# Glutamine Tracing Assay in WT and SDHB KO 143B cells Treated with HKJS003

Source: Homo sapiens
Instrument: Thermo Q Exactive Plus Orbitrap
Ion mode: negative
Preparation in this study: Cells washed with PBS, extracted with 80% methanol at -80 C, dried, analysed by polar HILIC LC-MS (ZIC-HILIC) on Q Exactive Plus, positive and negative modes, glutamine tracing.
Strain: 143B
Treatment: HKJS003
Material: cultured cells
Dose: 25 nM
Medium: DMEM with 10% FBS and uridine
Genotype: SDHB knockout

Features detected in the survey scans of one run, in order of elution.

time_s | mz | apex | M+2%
577 | 323.042 | 5.6e4 | -
577 | 431.037 | 5.6e4 | -
577 | 280.983 | 4.5e4 | -
578 | 74.998 | 1.7e5 | -
578 | 158.046 | 1.7e5 | -
578 | 188.057 | 1.6e5 | -
578 | 282.045 | 1.5e5 | -
578 | 237.089 | 1.2e5 | -
578 | 200.057 | 1.2e5 | -
578 | 241.084 | 9.6e4 | -
578 | 235.004 | 9.2e4 | -
578 | 72.016 | 8.8e4 | -
578 | 226.073 | 7.9e4 | -
578 | 187.097 | 7.8e4 | -
578 | 251.105 | 6.9e4 | -
578 | 475.990 | 6.8e4 | -
578 | 308.058 | 6.2e4 | -
578 | 252.100 | 6.0e4 | -
578 | 258.100 | 5.8e4 | -
578 | 330.880 | 5.8e4 | -
578 | 244.084 | 5.7e4 | -
578 | 231.089 | 5.3e4 | -
578 | 127.039 | 5.1e4 | -
578 | 276.032 | 5.1e4 | -
578 | 230.068 | 5.1e4 | -
578 | 246.100 | 4.8e4 | -
578 | 281.049 | 4.8e4 | -
578 | 263.105 | 4.5e4 | -
578 | 334.063 | 2.3e5 | -
578 | 480.982 | 1.6e5 | -
578 | 242.990 | 1.3e5 | -
580 | 412.883 | 3.2e5 | -
580 | 222.057 | 2.2e5 | -
580 | 390.901 | 2.2e5 | -
580 | 72.992 | 1.9e5 | -
580 | 90.026 | 1.7e5 | -
580 | 277.028 | 1.2e5 | -
580 | 73.019 | 1.1e5 | -
580 | 295.988 | 8.0e4 | -
580 | 97.110 | 7.6e4 | -
